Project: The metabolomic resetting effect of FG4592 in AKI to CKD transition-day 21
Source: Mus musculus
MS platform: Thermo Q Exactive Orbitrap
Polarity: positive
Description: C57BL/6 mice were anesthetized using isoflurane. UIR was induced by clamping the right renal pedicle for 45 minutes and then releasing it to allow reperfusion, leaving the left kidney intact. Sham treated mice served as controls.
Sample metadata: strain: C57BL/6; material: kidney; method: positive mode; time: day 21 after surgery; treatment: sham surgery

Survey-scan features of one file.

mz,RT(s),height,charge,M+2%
127.0,260,2.3e6,1,-
128.1,260,1.6e6,-,-
140.1,260,4.7e5,-,-
99.0,260,2.7e5,-,-
135.1,260,2.6e5,-,-
115.1,260,2.4e5,-,-
117.1,260,2.1e5,-,-
171.1,261,2.2e6,1,-
143.0,261,1.2e6,1,-
144.1,261,1.1e6,-,-
129.1,261,9.7e5,-,-
153.0,261,6.7e5,-,-
144.1,261,6.4e5,-,-
261.1,261,6.3e5,1,-
237.2,261,4.4e5,-,-
140.0,261,3.1e5,-,-
98.1,261,2.8e5,-,-
167.0,261,2.6e5,-,-
179.1,261,2.6e5,-,-
174.1,261,2.6e5,-,-
211.1,261,2.5e5,-,-
167.1,261,2.4e5,-,-
205.1,263,2.4e6,-,-
127.1,263,9.4e5,-,-
130.1,263,7.7e5,-,-
131.0,263,4.5e5,-,-
137.1,263,4.3e5,-,-
152.1,263,3.3e5,-,-
145.0,264,2.5e6,-,-
160.1,264,5.0e5,-,-
140.1,264,3.8e5,-,-
125.1,264,3.0e5,-,-
169.1,264,2.9e5,-,-
127.0,266,2.4e6,-,-
123.1,266,2.1e6,-,-
199.2,266,1.7e6,1,3
129.1,266,1.1e6,-,-
217.2,266,4.4e5,-,-
153.1,266,4.3e5,-,-
168.1,266,2.6e5,-,-
112.1,266,2.5e5,-,-
202.1,266,2.1e5,-,-
160.0,268,1.0e6,-,-
132.0,268,6.5e5,-,-
301.1,268,5.7e5,-,-
140.1,268,3.7e5,-,-
152.1,268,2.9e5,-,-
159.0,269,2.0e6,-,-
177.0,269,8.2e5,-,-
206.1,269,3.3e5,-,-
99.0,269,3.1e5,-,-
229.2,269,2.6e5,-,-
115.1,269,2.4e5,-,-
117.1,269,2.2e5,-,-
167.1,269,2.1e5,-,-
114.1,271,7.3e5,-,-
187.0,271,6.0e5,-,-
120.1,271,5.3e5,-,-
137.1,271,4.4e5,-,-
237.2,271,4.3e5,-,-
187.1,271,2.9e5,-,-
135.1,271,2.9e5,-,-
142.1,271,2.8e5,-,-
127.1,271,2.6e5,-,-
155.1,271,2.3e5,-,-
174.1,271,2.2e5,-,-
107.1,272,5.3e5,-,-
307.1,272,2.9e5,1,-
162.1,272,2.2e5,-,-
205.1,273,2.5e6,-,-
294.2,273,1.1e6,1,-
119.1,273,5.5e5,-,-
167.0,273,2.9e5,-,-
154.1,273,2.9e5,-,-
142.1,273,2.7e5,-,-
102.1,275,1.2e6,-,-
125.1,275,2.6e5,-,-
112.1,275,2.4e5,-,-
88.1,276,3.5e5,-,-
190.1,276,3.4e5,-,-
187.1,276,3.0e5,-,-
145.0,278,2.5e6,-,-
262.2,278,1.8e6,1,-
224.1,278,1.1e6,1,-
160.0,278,8.9e5,-,-
115.0,278,5.5e5,-,-
99.1,278,4.5e5,-,-
151.1,278,4.0e5,-,-
137.1,278,3.8e5,-,-
100.1,278,2.7e5,-,-
115.1,278,2.4e5,-,-
179.1,278,2.3e5,-,-
132.0,279,5.8e5,-,-
120.1,279,5.5e5,-,-
156.1,279,2.8e5,-,-
200.2,279,2.1e5,-,-
123.1,281,1.9e6,-,-
102.1,281,1.9e6,1,-
229.2,281,3.4e5,-,-
163.0,281,2.6e5,-,-
158.1,282,5.3e5,-,-
153.1,282,3.8e5,-,-
182.1,282,3.3e5,-,-
145.0,284,2.4e6,-,-
127.0,284,2.2e6,1,-
224.1,284,1.3e6,-,-
126.1,284,1.1e6,-,-
138.1,284,5.3e5,-,-
140.1,284,4.3e5,-,-
160.1,284,4.3e5,-,-
169.1,284,3.3e5,-,-
187.1,284,2.5e5,-,-
117.1,284,2.3e5,-,-
199.2,285,1.7e6,-,-
143.0,285,1.0e6,-,-
136.1,285,1.0e6,-,-
156.0,285,7.4e5,1,-
166.1,285,6.3e5,-,-
144.1,285,5.8e5,-,-
151.1,285,4.1e5,-,-
221.2,285,2.7e5,-,-
167.0,285,2.6e5,-,-
185.1,285,2.2e5,-,-
102.1,287,1.7e6,-,-
146.1,287,4.8e5,-,-
182.1,287,2.6e5,-,-
136.1,288,9.8e5,-,-
153.0,288,7.2e5,-,-
107.1,288,5.0e5,-,-
153.1,288,3.7e5,-,-
152.1,288,3.1e5,-,-
142.1,288,3.0e5,-,-
362.1,290,1.1e6,-,-
131.1,290,3.9e5,-,-
98.1,290,2.6e5,-,-
237.2,291,4.1e5,-,-
140.1,291,3.6e5,-,-
218.2,291,2.5e5,-,-
232.1,293,1.8e6,-,-
153.1,293,3.3e5,-,-
99.0,293,2.6e5,-,-
203.1,293,2.3e5,-,-
102.1,294,1.9e6,1,-
123.1,294,1.9e6,-,-
246.1,294,9.9e5,-,-
218.1,294,5.1e5,-,-
153.1,294,4.9e5,-,-
119.1,294,4.5e5,-,-
221.1,294,3.8e5,-,-
154.0,294,3.7e5,-,-
206.1,294,2.8e5,-,-
101.1,296,1.9e6,-,-
224.1,296,1.3e6,1,-
140.1,296,4.1e5,-,-
151.1,296,3.9e5,-,-
145.0,297,2.2e6,-,-
158.1,297,4.9e5,-,-
249.1,297,4.3e5,1,-
160.1,297,4.0e5,-,-
140.0,297,2.8e5,-,-
322.1,297,2.3e5,-,-
127.0,299,2.1e6,-,-
202.1,299,1.7e6,1,-
234.1,299,7.1e5,-,-
84.1,299,3.5e5,-,-
100.1,299,2.7e5,-,-
156.1,299,2.3e5,-,-
270.1,299,2.1e5,-,-
205.1,300,2.3e6,-,-
101.1,300,1.9e6,-,-
116.1,300,1.5e6,1,-
102.1,300,1.4e6,-,-
144.1,300,1.2e6,-,-
129.1,300,1.0e6,-,-
129.1,300,5.3e5,-,-
378.1,300,3.6e5,-,-
167.1,300,2.4e5,-,-
179.1,300,2.1e5,-,-
264.1,302,2.8e6,1,-
171.1,302,2.2e6,1,-
123.1,302,1.8e6,-,-
232.1,302,1.7e6,1,-
152.1,302,7.9e5,-,-
276.1,302,7.7e5,-,-
160.0,302,7.5e5,-,-
158.1,302,5.2e5,-,-
151.1,302,4.8e5,1,-
90.5,302,3.5e5,-,-
125.1,302,2.6e5,-,-
200.2,302,2.4e5,-,-
154.0,302,2.2e5,-,-
537.2,303,3.6e6,-,-
138.1,303,3.3e6,1,11
84.1,303,2.6e6,1,-
284.1,303,2.4e6,-,-
152.1,303,1.9e6,-,-
291.1,303,9.6e5,-,-
138.0,303,8.4e5,-,-
229.2,303,5.8e5,-,-
119.1,303,4.3e5,-,-
